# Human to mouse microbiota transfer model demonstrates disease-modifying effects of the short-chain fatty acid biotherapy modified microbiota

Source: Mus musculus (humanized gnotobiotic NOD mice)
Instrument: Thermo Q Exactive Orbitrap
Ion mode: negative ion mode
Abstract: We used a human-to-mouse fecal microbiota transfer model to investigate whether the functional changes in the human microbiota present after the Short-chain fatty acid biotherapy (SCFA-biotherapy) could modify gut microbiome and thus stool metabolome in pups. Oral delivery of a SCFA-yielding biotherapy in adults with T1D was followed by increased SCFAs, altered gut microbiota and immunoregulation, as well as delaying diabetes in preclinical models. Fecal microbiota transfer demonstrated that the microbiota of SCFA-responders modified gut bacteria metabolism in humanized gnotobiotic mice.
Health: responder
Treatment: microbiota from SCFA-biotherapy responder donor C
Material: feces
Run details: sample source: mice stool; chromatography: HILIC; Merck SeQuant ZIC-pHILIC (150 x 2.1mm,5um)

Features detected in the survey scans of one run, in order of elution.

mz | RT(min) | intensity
310.126 | 14.61 | 2.8e5
228.099 | 14.61 | 2.3e5
206.047 | 14.61 | 2.3e5
94.980 | 14.62 | 2.5e6
248.077 | 14.62 | 1.1e6
367.105 | 14.62 | 9.8e5
216.036 | 14.62 | 8.2e5
228.051 | 14.62 | 5.5e5
95.014 | 14.62 | 3.4e5
425.167 | 14.62 | 2.7e5
314.135 | 14.64 | 2.1e6
88.040 | 14.64 | 9.9e5
164.072 | 14.64 | 9.5e5
333.728 | 14.64 | 5.5e5
501.145 | 14.64 | 3.3e5
227.023 | 14.64 | 3.3e5
242.052 | 14.65 | 1.5e6
270.061 | 14.65 | 9.6e5
225.007 | 14.65 | 9.4e5
285.028 | 14.65 | 5.8e5
243.028 | 14.65 | 2.9e5
271.129 | 14.65 | 2.3e5
201.088 | 14.65 | 2.3e5
223.109 | 14.67 | 1.1e6
201.038 | 14.67 | 8.7e5
194.039 | 14.67 | 3.7e5
204.051 | 14.68 | 1.3e6
299.041 | 14.68 | 7.5e5
244.082 | 14.68 | 7.4e5
362.109 | 14.68 | 6.2e5
87.008 | 14.68 | 5.0e5
257.078 | 14.68 | 3.4e5
239.077 | 14.68 | 3.3e5
279.017 | 14.68 | 2.4e5
202.083 | 14.70 | 9.8e5
501.096 | 14.70 | 9.4e5
1003.198 | 14.70 | 5.9e5
334.061 | 14.70 | 3.9e5
245.028 | 14.70 | 3.3e5
309.083 | 14.70 | 2.8e5
